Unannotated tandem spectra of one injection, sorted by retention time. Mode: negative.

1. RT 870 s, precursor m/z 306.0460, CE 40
60.068(195)
174.024(847)
175.021(999)
288.034(791)

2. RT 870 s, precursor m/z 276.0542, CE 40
55.959(185)
130.018(861)
131.014(999)
144.034(383)
145.031(227)
171.094(165)
276.056(460)

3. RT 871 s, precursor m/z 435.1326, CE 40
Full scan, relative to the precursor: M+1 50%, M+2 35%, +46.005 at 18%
81.962(73)
233.912(119)
235.927(93)
237.870(236)
265.941(161)
405.122(101)
435.133(999)

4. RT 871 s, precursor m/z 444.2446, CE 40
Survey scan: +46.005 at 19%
98.979(55)
114.001(58)
116.929(84)
384.729(55)
444.243(999)

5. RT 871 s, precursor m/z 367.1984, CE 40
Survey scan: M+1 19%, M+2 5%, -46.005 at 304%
96.960(999)
100.120(304)
122.975(264)

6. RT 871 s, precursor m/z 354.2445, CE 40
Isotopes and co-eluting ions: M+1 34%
291.203(113)
302.288(193)
310.254(999)

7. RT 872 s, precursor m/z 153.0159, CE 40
51.906(38)
68.031(35)
68.935(40)
69.950(37)
78.959(949)
80.975(40)
96.970(106)
117.930(33)
133.010(999)
150.981(45)
153.017(167)

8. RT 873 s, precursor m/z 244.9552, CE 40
142.925(999)
143.925(85)
244.955(447)

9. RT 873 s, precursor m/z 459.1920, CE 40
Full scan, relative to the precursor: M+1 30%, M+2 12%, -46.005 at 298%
78.959(601)
152.997(331)
154.948(999)
168.964(311)
214.915(459)
267.940(344)
291.160(314)
302.306(674)
399.175(454)
441.127(367)

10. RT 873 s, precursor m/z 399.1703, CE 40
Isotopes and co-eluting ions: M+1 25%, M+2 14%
154.948(999)
172.958(63)
381.163(34)
399.170(101)

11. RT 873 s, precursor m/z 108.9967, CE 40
60.975(68)
76.970(999)
90.986(53)
94.981(271)
108.997(325)

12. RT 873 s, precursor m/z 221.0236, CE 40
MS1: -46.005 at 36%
89.002(150)
177.018(39)
221.024(999)

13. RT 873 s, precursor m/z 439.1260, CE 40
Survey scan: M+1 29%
99.926(612)
115.921(64)
183.013(130)
197.028(56)
199.899(55)
218.976(100)
232.992(47)
324.780(48)
375.163(336)
439.126(999)

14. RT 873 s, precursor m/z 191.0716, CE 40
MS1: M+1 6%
59.014(945)
94.981(301)
108.997(999)
127.012(337)
144.867(413)
159.045(496)

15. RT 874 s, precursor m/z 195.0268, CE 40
50.530(585)
55.121(565)
55.481(542)
62.579(555)
83.920(513)
163.025(999)

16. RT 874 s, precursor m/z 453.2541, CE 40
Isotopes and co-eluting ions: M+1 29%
54.073(56)
59.014(999)
59.932(65)
78.959(115)
255.234(265)
256.237(851)
393.229(163)
439.182(102)

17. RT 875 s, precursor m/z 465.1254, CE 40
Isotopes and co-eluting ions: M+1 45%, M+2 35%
59.014(195)
99.927(138)
116.929(875)
122.035(77)
233.912(103)
234.920(73)
237.871(88)
247.910(64)
251.923(275)
275.956(86)
302.294(130)
343.137(75)
375.273(70)
403.105(71)
406.095(85)
421.116(566)
447.237(95)
465.126(999)

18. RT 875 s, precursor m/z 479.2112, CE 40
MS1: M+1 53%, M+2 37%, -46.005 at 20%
78.959(96)
96.089(62)
101.134(81)
115.921(78)
116.929(262)
228.044(68)
233.912(65)
234.988(165)
237.870(82)
252.999(73)
421.115(116)
479.210(999)

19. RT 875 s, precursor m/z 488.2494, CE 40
75.021(239)
99.926(253)
115.871(247)
130.018(634)
131.014(787)
249.927(254)
258.741(269)
349.230(262)
357.228(373)
359.911(274)
488.250(999)

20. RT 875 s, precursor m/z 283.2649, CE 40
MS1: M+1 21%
283.186(8)
283.235(30)
283.265(999)
283.303(9)

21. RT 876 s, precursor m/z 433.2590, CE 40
78.959(681)
96.970(85)
152.996(999)
189.037(94)
277.145(190)
302.299(143)
306.978(82)
310.174(76)
381.452(78)

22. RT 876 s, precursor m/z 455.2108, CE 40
59.014(999)
96.960(742)
105.869(348)
106.951(305)
337.939(305)
435.205(344)
437.202(459)

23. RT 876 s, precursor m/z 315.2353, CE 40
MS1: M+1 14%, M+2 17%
208.880(731)
238.894(483)
271.711(594)
302.304(999)

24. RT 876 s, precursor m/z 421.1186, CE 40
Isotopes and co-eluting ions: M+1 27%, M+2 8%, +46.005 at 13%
99.927(89)
176.929(35)
177.904(70)
183.012(38)
233.912(179)
234.919(79)
235.891(34)
236.862(163)
236.899(50)
237.870(163)
246.920(40)
251.922(260)
261.943(107)
275.957(41)
339.200(132)
403.109(50)
406.095(60)
421.118(999)

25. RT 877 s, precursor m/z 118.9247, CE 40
90.879(8)
99.926(23)
101.924(31)
101.931(9)
118.925(999)

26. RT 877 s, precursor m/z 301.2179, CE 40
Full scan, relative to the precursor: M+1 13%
65.916(234)
78.959(335)
115.147(250)
235.960(229)
292.052(236)
299.331(256)
301.216(999)

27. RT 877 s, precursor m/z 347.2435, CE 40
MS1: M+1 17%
59.014(999)
101.141(333)

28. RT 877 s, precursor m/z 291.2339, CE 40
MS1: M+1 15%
73.030(69)
242.276(55)
291.233(999)

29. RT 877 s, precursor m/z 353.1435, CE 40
99.926(610)
101.141(127)
107.895(120)
109.131(125)
115.921(423)
116.929(999)
197.028(193)
208.976(114)
211.045(179)
225.059(373)
302.275(204)
302.307(107)
353.145(762)

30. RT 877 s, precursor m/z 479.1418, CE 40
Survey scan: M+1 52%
52.986(192)
62.975(179)
116.929(999)
234.989(752)
235.254(204)
249.262(185)
302.272(291)
302.309(410)
421.121(296)
435.133(269)
479.139(998)

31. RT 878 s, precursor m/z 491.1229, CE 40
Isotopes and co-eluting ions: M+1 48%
51.026(149)
59.886(131)
78.960(240)
84.888(149)
102.990(135)
152.996(310)
202.981(139)
218.193(149)
277.918(196)
278.926(175)
491.122(999)

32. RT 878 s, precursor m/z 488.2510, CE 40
73.921(233)
130.017(562)
131.014(586)
175.136(258)
206.846(295)
357.228(321)
477.399(308)
488.251(999)

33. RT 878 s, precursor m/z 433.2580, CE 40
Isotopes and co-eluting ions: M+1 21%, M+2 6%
59.928(55)
78.959(708)
87.875(58)
105.018(112)
114.909(72)
152.996(999)
255.201(62)
278.184(65)
283.245(73)
302.290(106)
327.233(223)
377.138(68)
393.186(69)

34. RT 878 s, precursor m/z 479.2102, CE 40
64.023(53)
88.044(53)
99.926(61)
116.929(282)
142.926(59)
172.937(63)
192.960(57)
234.988(180)
255.237(72)
302.286(126)
421.117(92)
479.211(999)

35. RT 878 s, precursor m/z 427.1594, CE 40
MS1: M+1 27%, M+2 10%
99.926(602)
100.934(28)
115.921(666)
116.929(252)
138.953(35)
154.948(56)
168.963(551)
182.979(999)
200.988(47)
212.970(29)
224.971(39)
257.000(42)
302.296(27)
363.150(94)
379.145(61)
395.176(231)
411.168(61)
427.155(109)

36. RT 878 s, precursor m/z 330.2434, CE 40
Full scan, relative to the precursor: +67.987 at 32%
286.253(360)
289.258(118)
302.296(126)
330.242(999)

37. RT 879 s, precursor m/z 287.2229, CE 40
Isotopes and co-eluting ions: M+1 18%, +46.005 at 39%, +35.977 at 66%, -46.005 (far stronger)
50.120(738)
91.154(982)
99.180(999)
108.681(957)
149.668(814)

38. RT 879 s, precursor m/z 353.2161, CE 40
61.887(49)
63.989(45)
116.929(79)
155.074(46)
197.028(103)
211.044(121)
225.059(132)
226.053(49)
353.216(999)

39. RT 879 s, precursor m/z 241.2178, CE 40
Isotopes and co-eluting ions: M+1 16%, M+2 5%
225.026(10)
241.218(999)

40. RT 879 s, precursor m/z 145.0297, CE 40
77.707(592)
77.803(616)
77.979(666)
109.628(642)
125.288(613)
145.031(999)

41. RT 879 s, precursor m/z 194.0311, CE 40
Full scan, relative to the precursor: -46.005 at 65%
54.945(999)
69.047(874)
76.041(825)
179.116(937)

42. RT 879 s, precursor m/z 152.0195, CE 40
50.070(62)
78.959(163)
132.013(999)
133.009(376)
152.019(170)

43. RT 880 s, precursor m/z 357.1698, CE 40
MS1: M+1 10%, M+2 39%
69.044(565)
80.966(793)
95.041(587)
172.946(665)
302.278(999)
302.315(831)
305.211(695)
319.853(682)

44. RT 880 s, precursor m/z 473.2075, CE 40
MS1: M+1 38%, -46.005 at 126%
228.929(999)
233.241(475)
242.119(469)
270.922(627)
302.288(617)
383.159(825)
423.113(590)

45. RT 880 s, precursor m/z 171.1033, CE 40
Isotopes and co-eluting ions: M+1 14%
151.967(62)
156.945(88)
171.103(999)

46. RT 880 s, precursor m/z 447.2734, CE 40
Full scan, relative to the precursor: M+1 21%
88.070(625)
118.900(999)
225.008(860)
237.805(582)
249.799(587)

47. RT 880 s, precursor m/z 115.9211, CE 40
99.926(389)
100.926(12)
115.921(999)

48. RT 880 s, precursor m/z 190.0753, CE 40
53.059(769)
102.892(964)
158.049(999)
169.191(821)
173.181(740)
177.880(817)

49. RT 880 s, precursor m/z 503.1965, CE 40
59.014(999)
78.959(129)
80.966(134)
86.003(151)
175.024(289)
229.197(171)
265.852(167)
269.327(153)
283.244(214)
302.285(151)
306.253(348)
327.234(924)
444.182(164)
503.196(980)

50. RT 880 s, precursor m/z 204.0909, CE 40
111.094(62)
116.929(466)
129.898(78)
141.929(260)
142.925(999)
159.049(56)
159.940(93)
160.936(399)
204.092(62)

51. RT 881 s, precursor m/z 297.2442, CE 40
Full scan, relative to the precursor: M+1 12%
59.014(999)
65.040(99)
71.051(25)
91.056(50)
143.051(185)
144.058(32)
251.238(22)
279.215(21)

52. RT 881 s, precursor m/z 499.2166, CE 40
88.006(214)
196.841(254)
245.862(244)
439.129(999)
457.143(614)
479.209(527)
481.208(617)

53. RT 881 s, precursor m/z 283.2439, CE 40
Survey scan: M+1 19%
65.040(13)
67.056(7)
69.034(6)
93.071(13)
105.071(8)
107.087(26)
115.056(17)
117.071(15)
119.087(10)
133.102(7)
143.086(5)
177.165(15)
191.181(21)
203.180(5)
229.197(24)
283.241(999)

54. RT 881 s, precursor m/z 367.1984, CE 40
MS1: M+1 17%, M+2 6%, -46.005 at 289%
202.260(176)
239.075(999)
253.092(831)
321.192(192)
351.200(285)

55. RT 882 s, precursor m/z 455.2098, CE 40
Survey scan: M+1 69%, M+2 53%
57.905(153)
59.014(723)
88.952(152)
125.934(183)
210.955(185)
210.987(348)
256.238(243)
258.241(247)
435.202(379)
435.878(180)
437.201(999)

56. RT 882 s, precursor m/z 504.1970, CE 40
59.014(747)
94.004(106)
129.895(109)
175.024(126)
176.020(959)
208.820(109)
269.172(118)
283.243(262)
302.306(195)
327.232(291)
346.218(111)
359.683(123)
460.201(170)
504.202(999)

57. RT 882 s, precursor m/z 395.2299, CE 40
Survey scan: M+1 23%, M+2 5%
59.014(999)
150.990(33)
303.181(48)
335.210(90)
395.226(22)

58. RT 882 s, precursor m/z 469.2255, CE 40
133.894(389)
230.178(439)
302.293(836)
437.197(999)
449.221(590)
451.216(831)

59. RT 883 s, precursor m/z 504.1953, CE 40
51.898(114)
59.014(491)
61.085(119)
74.999(106)
170.919(118)
176.020(999)
283.244(155)
296.941(130)
327.231(248)
394.393(142)

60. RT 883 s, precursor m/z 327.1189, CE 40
59.014(349)
107.087(31)
117.071(23)
121.102(32)
135.118(41)
149.134(22)
163.150(22)
177.165(40)
191.182(30)
229.196(210)
249.187(36)
283.244(999)

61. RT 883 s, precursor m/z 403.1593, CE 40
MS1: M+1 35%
99.926(999)
100.934(34)
115.921(512)
116.929(642)
253.017(30)
321.192(20)
385.148(35)
399.127(43)
403.159(327)

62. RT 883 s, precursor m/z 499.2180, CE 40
76.921(378)
80.971(361)
159.810(395)
171.936(442)
207.130(455)
437.196(559)
439.131(733)
457.140(533)
479.210(589)
481.206(999)

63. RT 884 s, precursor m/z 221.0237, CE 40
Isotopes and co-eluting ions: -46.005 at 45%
87.007(31)
89.003(100)
177.016(26)
203.013(35)
221.024(999)

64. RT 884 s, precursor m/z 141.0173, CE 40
57.346(244)
59.014(999)
64.135(265)
87.233(263)
95.811(274)
126.640(280)
136.514(270)

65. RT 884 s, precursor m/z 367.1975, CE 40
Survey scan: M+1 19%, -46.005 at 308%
101.132(336)
135.060(330)
149.116(345)
170.094(366)
225.060(480)
239.075(999)
253.089(493)
335.246(365)

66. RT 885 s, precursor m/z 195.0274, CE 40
101.137(261)
131.014(999)
132.013(698)
133.010(240)
175.024(416)
177.017(374)

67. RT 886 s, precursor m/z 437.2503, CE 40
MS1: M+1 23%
59.014(60)
132.013(107)
133.010(671)
259.244(55)
303.192(28)
303.233(999)
303.274(25)
304.237(149)

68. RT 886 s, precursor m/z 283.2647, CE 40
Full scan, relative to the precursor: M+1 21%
283.172(6)
283.266(999)
283.303(7)
283.341(12)

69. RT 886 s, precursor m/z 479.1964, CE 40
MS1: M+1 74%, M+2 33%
59.014(674)
66.969(48)
78.959(165)
116.929(222)
175.023(353)
234.986(72)
251.923(61)
255.234(273)
281.249(243)
282.253(605)
303.233(890)
405.124(52)
421.118(109)
479.201(999)

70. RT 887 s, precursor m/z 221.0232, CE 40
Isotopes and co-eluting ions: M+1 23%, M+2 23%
69.885(16)
87.006(35)
89.003(114)
176.810(18)
177.018(34)
203.013(32)
221.024(999)

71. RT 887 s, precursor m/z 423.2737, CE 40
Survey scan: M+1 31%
59.014(999)
99.927(747)
230.014(676)
274.709(576)
309.910(596)

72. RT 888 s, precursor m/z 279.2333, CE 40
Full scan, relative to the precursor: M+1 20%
279.160(11)
279.233(999)
279.326(11)

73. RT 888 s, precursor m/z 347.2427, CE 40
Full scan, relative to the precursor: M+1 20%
53.408(185)
55.444(174)
55.544(163)
59.014(653)
60.825(163)
109.712(190)
128.509(196)
279.233(999)

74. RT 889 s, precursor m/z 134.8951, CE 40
99.926(54)
101.132(12)
120.978(17)
134.895(999)

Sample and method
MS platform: Thermo Q Exactive HF hybrid Orbitrap
Run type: pooled QC
Run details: chromatography: Reversed phase; Thermo Hypersil GOLD aQ (100 x 2.1mm,1.9um); material: Brain cortex
Dataset: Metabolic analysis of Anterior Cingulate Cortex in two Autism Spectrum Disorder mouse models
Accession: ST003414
